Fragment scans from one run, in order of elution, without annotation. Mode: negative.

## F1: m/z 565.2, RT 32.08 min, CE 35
mz 179.0 abund 22, mz 496.1 abund 2, mz 505.2 abund 2, mz 517.2 abund 3, mz 518.6 abund 100, mz 519.9 abund 3, mz 521.0 abund 2

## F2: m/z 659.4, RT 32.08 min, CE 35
mz 590.7 abund 3, mz 599.3 abund 100, mz 600.4 abund 38, mz 611.8 abund 2, mz 613.1 abund 3

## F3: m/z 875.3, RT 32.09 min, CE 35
mz 625.7 abund 3, mz 668.1 abund 10, mz 710.0 abund 20, mz 727.8 abund 100, mz 728.7 abund 3, mz 828.0 abund 9, mz 828.7 abund 70

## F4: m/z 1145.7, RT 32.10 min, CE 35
mz 460.8 abund 3, mz 631.5 abund 4, mz 740.2 abund 3, mz 786.7 abund 4, mz 934.6 abund 3, mz 1008.3 abund 5, mz 1010.0 abund 2, mz 1041.3 abund 100, mz 1051.0 abund 4, mz 1066.5 abund 3, mz 1081.4 abund 12, mz 1097.3 abund 8, mz 1098.1 abund 16, mz 1099.1 abund 35, mz 1099.9 abund 2, mz 1115.6 abund 3, mz 1123.3 abund 3, mz 1126.3 abund 3

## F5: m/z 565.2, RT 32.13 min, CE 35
mz 179.0 abund 39, mz 339.1 abund 4, mz 496.7 abund 2, mz 518.1 abund 38, mz 518.7 abund 100, mz 521.2 abund 4

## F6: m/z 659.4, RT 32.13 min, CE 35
mz 589.7 abund 3, mz 590.8 abund 2, mz 599.3 abund 100, mz 600.3 abund 36

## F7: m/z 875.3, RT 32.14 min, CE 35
mz 625.9 abund 5, mz 668.1 abund 9, mz 709.9 abund 21, mz 727.8 abund 100, mz 828.0 abund 8, mz 828.7 abund 64

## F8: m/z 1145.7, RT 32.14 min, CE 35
mz 473.4 abund 3, mz 624.7 abund 3, mz 636.6 abund 4, mz 857.5 abund 5, mz 872.4 abund 3, mz 895.1 abund 3, mz 926.1 abund 4, mz 993.9 abund 4, mz 1041.3 abund 100, mz 1062.9 abund 7, mz 1075.1 abund 5, mz 1081.3 abund 17, mz 1098.1 abund 25, mz 1099.2 abund 30, mz 1114.9 abund 4, mz 1122.4 abund 5, mz 1123.9 abund 6, mz 1131.1 abund 3

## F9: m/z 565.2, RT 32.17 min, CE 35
mz 178.9 abund 34, mz 339.2 abund 6, mz 518.0 abund 32, mz 518.7 abund 100, mz 519.3 abund 3

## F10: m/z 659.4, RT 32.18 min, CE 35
mz 589.9 abund 3, mz 599.3 abund 100, mz 600.4 abund 35, mz 613.2 abund 3

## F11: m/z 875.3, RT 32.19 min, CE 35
mz 524.9 abund 2, mz 625.6 abund 6, mz 668.2 abund 13, mz 709.9 abund 25, mz 727.3 abund 16, mz 727.9 abund 100, mz 828.0 abund 14, mz 828.8 abund 91

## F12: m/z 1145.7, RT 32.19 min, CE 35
mz 727.4 abund 4, mz 767.1 abund 4, mz 789.9 abund 4, mz 857.5 abund 10, mz 945.3 abund 8, mz 947.4 abund 23, mz 991.8 abund 5, mz 1040.7 abund 14, mz 1041.4 abund 100, mz 1075.6 abund 10, mz 1097.3 abund 16, mz 1098.4 abund 72, mz 1099.1 abund 59, mz 1109.5 abund 7, mz 1110.6 abund 6, mz 1115.7 abund 6, mz 1125.2 abund 19, mz 1127.8 abund 5

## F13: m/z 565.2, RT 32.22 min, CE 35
mz 178.9 abund 28, mz 339.1 abund 5, mz 517.9 abund 19, mz 518.7 abund 100

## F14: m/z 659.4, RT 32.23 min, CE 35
mz 589.8 abund 2, mz 590.9 abund 2, mz 599.3 abund 100, mz 600.3 abund 34

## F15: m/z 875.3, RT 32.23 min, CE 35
mz 625.8 abund 3, mz 668.2 abund 10, mz 710.1 abund 25, mz 727.8 abund 100, mz 828.7 abund 81

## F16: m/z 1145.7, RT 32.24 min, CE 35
mz 697.8 abund 5, mz 924.5 abund 4, mz 925.2 abund 8, mz 983.3 abund 4, mz 1041.3 abund 100, mz 1059.8 abund 5, mz 1081.6 abund 18, mz 1096.8 abund 11, mz 1097.8 abund 13, mz 1098.6 abund 40, mz 1099.3 abund 29, mz 1102.3 abund 6, mz 1107.3 abund 9, mz 1108.4 abund 8, mz 1122.2 abund 8, mz 1125.9 abund 10, mz 1127.4 abund 14, mz 1144.0 abund 4

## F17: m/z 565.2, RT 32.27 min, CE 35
mz 178.9 abund 36, mz 339.1 abund 5, mz 518.1 abund 30, mz 518.8 abund 100

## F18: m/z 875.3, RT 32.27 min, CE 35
mz 625.6 abund 3, mz 668.1 abund 10, mz 710.0 abund 23, mz 727.8 abund 100, mz 728.8 abund 2, mz 828.1 abund 11, mz 828.8 abund 78

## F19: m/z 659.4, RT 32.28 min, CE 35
mz 589.9 abund 4, mz 599.3 abund 100, mz 600.4 abund 33

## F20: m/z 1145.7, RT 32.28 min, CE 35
mz 833.2 abund 5, mz 861.9 abund 5, mz 947.1 abund 8, mz 947.7 abund 5, mz 964.6 abund 6, mz 976.7 abund 11, mz 982.4 abund 10, mz 1040.8 abund 13, mz 1041.4 abund 100, mz 1055.2 abund 5, mz 1081.7 abund 26, mz 1084.6 abund 4, mz 1086.3 abund 5, mz 1098.3 abund 17, mz 1099.2 abund 17, mz 1105.0 abund 6, mz 1107.3 abund 9, mz 1127.9 abund 7

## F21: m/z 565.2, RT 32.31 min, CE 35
mz 178.9 abund 29, mz 339.1 abund 3, mz 517.2 abund 2, mz 518.0 abund 13, mz 518.6 abund 100

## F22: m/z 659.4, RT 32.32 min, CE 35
mz 599.3 abund 100, mz 600.3 abund 32, mz 612.9 abund 2

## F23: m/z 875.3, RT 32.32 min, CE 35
mz 625.4 abund 2, mz 626.0 abund 2, mz 668.2 abund 12, mz 710.1 abund 28, mz 727.3 abund 12, mz 727.9 abund 92, mz 827.7 abund 4, mz 828.7 abund 100

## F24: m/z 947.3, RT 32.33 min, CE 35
mz 723.1 abund 14, mz 724.1 abund 4, mz 741.1 abund 100, mz 742.1 abund 31, mz 755.2 abund 9

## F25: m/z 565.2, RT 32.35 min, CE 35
mz 179.0 abund 27, mz 339.1 abund 3, mz 518.5 abund 100, mz 519.7 abund 3, mz 521.0 abund 2

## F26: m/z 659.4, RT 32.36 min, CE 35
mz 589.9 abund 3, mz 590.8 abund 2, mz 599.3 abund 100, mz 600.3 abund 37, mz 612.8 abund 2, mz 613.9 abund 3

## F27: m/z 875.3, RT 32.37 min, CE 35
mz 625.6 abund 4, mz 668.1 abund 10, mz 710.0 abund 20, mz 727.8 abund 100, mz 828.7 abund 80

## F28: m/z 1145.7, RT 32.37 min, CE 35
mz 747.9 abund 9, mz 805.6 abund 6, mz 857.4 abund 7, mz 916.3 abund 13, mz 963.6 abund 10, mz 984.1 abund 10, mz 1041.2 abund 100, mz 1071.0 abund 9, mz 1080.4 abund 7, mz 1081.5 abund 19, mz 1097.6 abund 7, mz 1098.9 abund 53, mz 1099.8 abund 12, mz 1107.2 abund 9, mz 1117.9 abund 7, mz 1121.7 abund 19, mz 1122.7 abund 10, mz 1128.6 abund 6

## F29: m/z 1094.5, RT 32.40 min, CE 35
mz 1048.3 abund 100

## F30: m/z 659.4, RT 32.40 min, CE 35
mz 589.9 abund 3, mz 599.3 abund 100, mz 600.3 abund 33, mz 613.0 abund 3

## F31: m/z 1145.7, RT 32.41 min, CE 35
mz 857.3 abund 9, mz 861.9 abund 15, mz 886.2 abund 7, mz 1041.2 abund 100, mz 1046.7 abund 7, mz 1048.8 abund 14, mz 1051.5 abund 7, mz 1054.0 abund 8, mz 1081.3 abund 34, mz 1098.6 abund 98, mz 1099.5 abund 35, mz 1101.0 abund 8, mz 1106.3 abund 8, mz 1107.4 abund 17, mz 1109.8 abund 16, mz 1118.4 abund 8, mz 1126.1 abund 11, mz 1127.2 abund 8

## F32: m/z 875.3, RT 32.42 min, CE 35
mz 625.9 abund 3, mz 668.0 abund 10, mz 710.0 abund 20, mz 727.8 abund 100, mz 827.3 abund 3, mz 828.8 abund 84

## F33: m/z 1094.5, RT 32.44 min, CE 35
mz 1048.2 abund 100

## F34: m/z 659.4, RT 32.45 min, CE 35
mz 589.8 abund 3, mz 599.3 abund 100, mz 600.3 abund 33, mz 612.9 abund 3

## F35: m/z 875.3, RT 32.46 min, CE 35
mz 525.0 abund 2, mz 625.8 abund 5, mz 668.1 abund 10, mz 710.0 abund 24, mz 727.8 abund 100, mz 828.2 abund 14, mz 828.9 abund 79

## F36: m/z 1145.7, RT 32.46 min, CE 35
mz 604.3 abund 14, mz 772.8 abund 22, mz 796.0 abund 11, mz 916.1 abund 14, mz 1027.0 abund 11, mz 1041.4 abund 100, mz 1045.7 abund 11, mz 1081.3 abund 95, mz 1086.6 abund 15, mz 1098.1 abund 48, mz 1098.9 abund 60, mz 1099.6 abund 20, mz 1100.2 abund 20, mz 1105.3 abund 20, mz 1106.8 abund 19, mz 1110.2 abund 28, mz 1112.3 abund 38, mz 1120.4 abund 14

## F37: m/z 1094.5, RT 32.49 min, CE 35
mz 1048.2 abund 100

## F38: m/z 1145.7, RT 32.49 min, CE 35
mz 623.1 abund 5, mz 752.2 abund 8, mz 786.4 abund 7, mz 857.0 abund 5, mz 944.2 abund 13, mz 947.2 abund 12, mz 984.2 abund 9, mz 1041.1 abund 100, mz 1052.3 abund 5, mz 1081.3 abund 18, mz 1092.2 abund 7, mz 1097.3 abund 8, mz 1098.8 abund 50, mz 1106.4 abund 6, mz 1107.8 abund 15, mz 1110.2 abund 7, mz 1114.2 abund 6, mz 1125.6 abund 36

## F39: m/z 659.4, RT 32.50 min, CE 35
mz 590.0 abund 2, mz 599.4 abund 100, mz 600.3 abund 30

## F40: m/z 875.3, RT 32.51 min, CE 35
mz 626.0 abund 3, mz 668.1 abund 9, mz 710.0 abund 20, mz 727.8 abund 100, mz 828.0 abund 8, mz 828.8 abund 71

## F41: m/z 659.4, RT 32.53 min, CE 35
mz 592.0 abund 2, mz 599.4 abund 100, mz 600.4 abund 33

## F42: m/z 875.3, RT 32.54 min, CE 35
mz 625.6 abund 4, mz 668.1 abund 10, mz 710.1 abund 24, mz 727.8 abund 100, mz 828.7 abund 85

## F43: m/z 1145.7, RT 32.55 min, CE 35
mz 747.3 abund 9, mz 857.5 abund 10, mz 944.3 abund 9, mz 974.1 abund 12, mz 995.7 abund 14, mz 1041.1 abund 100, mz 1047.8 abund 9, mz 1061.5 abund 12, mz 1081.5 abund 38, mz 1096.7 abund 10, mz 1098.5 abund 47, mz 1099.2 abund 18, mz 1100.1 abund 8, mz 1102.0 abund 10, mz 1106.8 abund 29, mz 1107.5 abund 17, mz 1108.2 abund 28, mz 1109.3 abund 29

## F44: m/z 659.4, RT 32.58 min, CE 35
mz 590.4 abund 2, mz 591.9 abund 2, mz 599.3 abund 100, mz 600.3 abund 29, mz 613.2 abund 4

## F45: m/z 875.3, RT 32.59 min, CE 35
mz 626.0 abund 3, mz 668.1 abund 9, mz 710.0 abund 19, mz 727.8 abund 100, mz 828.1 abund 14, mz 828.8 abund 71

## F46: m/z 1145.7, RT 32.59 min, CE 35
mz 767.7 abund 5, mz 921.4 abund 6, mz 935.9 abund 5, mz 945.7 abund 7, mz 946.4 abund 7, mz 947.3 abund 12, mz 948.6 abund 9, mz 984.5 abund 4, mz 995.3 abund 6, mz 1041.3 abund 100, mz 1081.6 abund 12, mz 1097.8 abund 8, mz 1098.7 abund 32, mz 1100.1 abund 9, mz 1101.4 abund 6, mz 1107.3 abund 38, mz 1108.5 abund 13, mz 1110.0 abund 9

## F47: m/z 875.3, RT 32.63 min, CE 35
mz 625.8 abund 4, mz 668.2 abund 8, mz 710.0 abund 21, mz 727.8 abund 100, mz 827.5 abund 3, mz 828.8 abund 80

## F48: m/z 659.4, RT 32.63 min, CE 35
mz 599.3 abund 100, mz 600.4 abund 30

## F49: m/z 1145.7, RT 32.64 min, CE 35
mz 697.4 abund 8, mz 857.5 abund 15, mz 971.3 abund 5, mz 1041.2 abund 100, mz 1041.9 abund 6, mz 1065.5 abund 10, mz 1081.2 abund 10, mz 1083.4 abund 5, mz 1085.0 abund 8, mz 1085.7 abund 5, mz 1098.4 abund 17, mz 1099.1 abund 37, mz 1099.8 abund 4, mz 1100.8 abund 10, mz 1106.6 abund 38, mz 1107.4 abund 49, mz 1108.5 abund 23, mz 1126.7 abund 4

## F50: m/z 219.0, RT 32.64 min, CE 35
mz 160.8 abund 100, mz 162.0 abund 5, mz 175.0 abund 3

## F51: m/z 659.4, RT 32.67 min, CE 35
mz 599.3 abund 100, mz 600.4 abund 35

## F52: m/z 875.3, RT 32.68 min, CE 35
mz 625.8 abund 4, mz 668.2 abund 11, mz 710.1 abund 20, mz 727.8 abund 100, mz 810.6 abund 2, mz 828.3 abund 25, mz 828.9 abund 67

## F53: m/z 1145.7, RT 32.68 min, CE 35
mz 650.5 abund 4, mz 737.0 abund 8, mz 837.4 abund 7, mz 857.2 abund 15, mz 860.1 abund 7, mz 983.8 abund 3, mz 1041.2 abund 100, mz 1067.4 abund 4, mz 1081.3 abund 19, mz 1097.0 abund 10, mz 1097.7 abund 14, mz 1098.8 abund 76, mz 1099.5 abund 6, mz 1106.5 abund 11, mz 1107.6 abund 13, mz 1108.3 abund 18, mz 1109.4 abund 5, mz 1127.9 abund 16

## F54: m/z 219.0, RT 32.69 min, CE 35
mz 160.8 abund 100, mz 161.8 abund 6, mz 172.8 abund 2, mz 174.9 abund 3

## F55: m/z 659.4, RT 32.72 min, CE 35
mz 589.9 abund 3, mz 590.8 abund 2, mz 591.9 abund 2, mz 599.3 abund 100, mz 600.3 abund 33, mz 613.2 abund 2

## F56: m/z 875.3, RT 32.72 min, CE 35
mz 625.9 abund 3, mz 668.2 abund 8, mz 710.1 abund 24, mz 727.9 abund 100, mz 828.2 abund 17, mz 828.8 abund 66

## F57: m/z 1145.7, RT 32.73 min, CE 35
mz 684.4 abund 8, mz 857.3 abund 22, mz 908.9 abund 8, mz 947.3 abund 15, mz 1018.1 abund 10, mz 1041.3 abund 100, mz 1048.6 abund 13, mz 1066.6 abund 10, mz 1081.4 abund 18, mz 1098.0 abund 27, mz 1098.9 abund 45, mz 1099.8 abund 10, mz 1102.2 abund 8, mz 1106.3 abund 9, mz 1107.3 abund 13, mz 1108.3 abund 24, mz 1126.9 abund 7, mz 1128.6 abund 8

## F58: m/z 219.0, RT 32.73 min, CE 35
mz 160.9 abund 100, mz 161.9 abund 5, mz 173.0 abund 3, mz 174.9 abund 3

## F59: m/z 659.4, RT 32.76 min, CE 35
mz 590.0 abund 3, mz 591.9 abund 3, mz 599.4 abund 100, mz 600.3 abund 37, mz 613.1 abund 2

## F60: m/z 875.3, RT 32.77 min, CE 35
mz 625.8 abund 4, mz 668.1 abund 8, mz 710.0 abund 17, mz 727.8 abund 100, mz 828.6 abund 89

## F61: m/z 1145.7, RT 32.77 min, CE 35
mz 904.5 abund 4, mz 919.9 abund 6, mz 944.3 abund 5, mz 945.4 abund 7, mz 978.0 abund 6, mz 1013.2 abund 6, mz 1041.2 abund 100, mz 1076.1 abund 6, mz 1077.2 abund 9, mz 1081.5 abund 19, mz 1098.5 abund 13, mz 1099.2 abund 15, mz 1100.1 abund 5, mz 1106.2 abund 20, mz 1107.3 abund 48, mz 1108.4 abund 21, mz 1114.3 abund 5, mz 1121.6 abund 5

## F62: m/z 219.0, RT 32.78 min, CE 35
mz 160.9 abund 100, mz 161.9 abund 6, mz 172.9 abund 2, mz 174.9 abund 3

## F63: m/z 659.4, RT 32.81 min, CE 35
mz 589.9 abund 2, mz 599.3 abund 100, mz 600.3 abund 32

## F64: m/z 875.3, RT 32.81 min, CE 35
mz 625.7 abund 6, mz 668.1 abund 12, mz 710.0 abund 22, mz 727.8 abund 100, mz 828.7 abund 82

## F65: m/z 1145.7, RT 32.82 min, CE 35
mz 935.0 abund 7, mz 944.3 abund 11, mz 945.1 abund 8, mz 946.5 abund 8, mz 974.5 abund 25, mz 975.4 abund 30, mz 1041.2 abund 100, mz 1081.5 abund 8, mz 1098.1 abund 21, mz 1098.9 abund 15, mz 1102.2 abund 10, mz 1106.4 abund 52, mz 1107.3 abund 90, mz 1108.3 abund 59, mz 1109.3 abund 16, mz 1110.5 abund 9, mz 1123.7 abund 8, mz 1125.3 abund 8

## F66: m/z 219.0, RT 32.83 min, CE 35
mz 160.8 abund 100, mz 161.9 abund 6, mz 172.8 abund 2, mz 175.0 abund 3

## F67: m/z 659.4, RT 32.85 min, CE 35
mz 599.4 abund 100, mz 600.4 abund 31, mz 613.1 abund 2, mz 614.1 abund 3

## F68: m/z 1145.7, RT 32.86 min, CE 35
mz 650.3 abund 7, mz 746.1 abund 4, mz 944.3 abund 10, mz 945.4 abund 19, mz 946.3 abund 10, mz 974.1 abund 11, mz 975.3 abund 17, mz 1041.2 abund 85, mz 1065.5 abund 6, mz 1081.4 abund 11, mz 1097.3 abund 5, mz 1098.5 abund 5, mz 1099.3 abund 4, mz 1106.5 abund 32, mz 1107.3 abund 100, mz 1108.2 abund 38, mz 1111.8 abund 4, mz 1130.1 abund 4

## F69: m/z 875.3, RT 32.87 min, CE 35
mz 625.9 abund 4, mz 668.0 abund 10, mz 710.0 abund 28, mz 727.2 abund 6, mz 727.8 abund 100, mz 828.7 abund 90

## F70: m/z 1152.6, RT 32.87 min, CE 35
mz 1106.2 abund 100

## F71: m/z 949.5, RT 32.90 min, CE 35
mz 571.4 abund 2, mz 589.4 abund 2, mz 607.4 abund 8, mz 625.2 abund 3, mz 751.3 abund 25, mz 752.3 abund 10, mz 769.3 abund 10, mz 770.4 abund 3, mz 787.3 abund 100, mz 788.4 abund 39, mz 913.3 abund 5, mz 931.4 abund 14, mz 932.4 abund 7

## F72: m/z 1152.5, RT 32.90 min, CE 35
mz 1106.2 abund 100

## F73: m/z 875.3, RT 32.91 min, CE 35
mz 625.7 abund 4, mz 668.1 abund 9, mz 710.0 abund 29, mz 727.9 abund 100, mz 828.1 abund 8, mz 828.8 abund 75

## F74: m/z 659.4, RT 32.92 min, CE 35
mz 589.8 abund 2, mz 599.3 abund 100, mz 600.3 abund 33
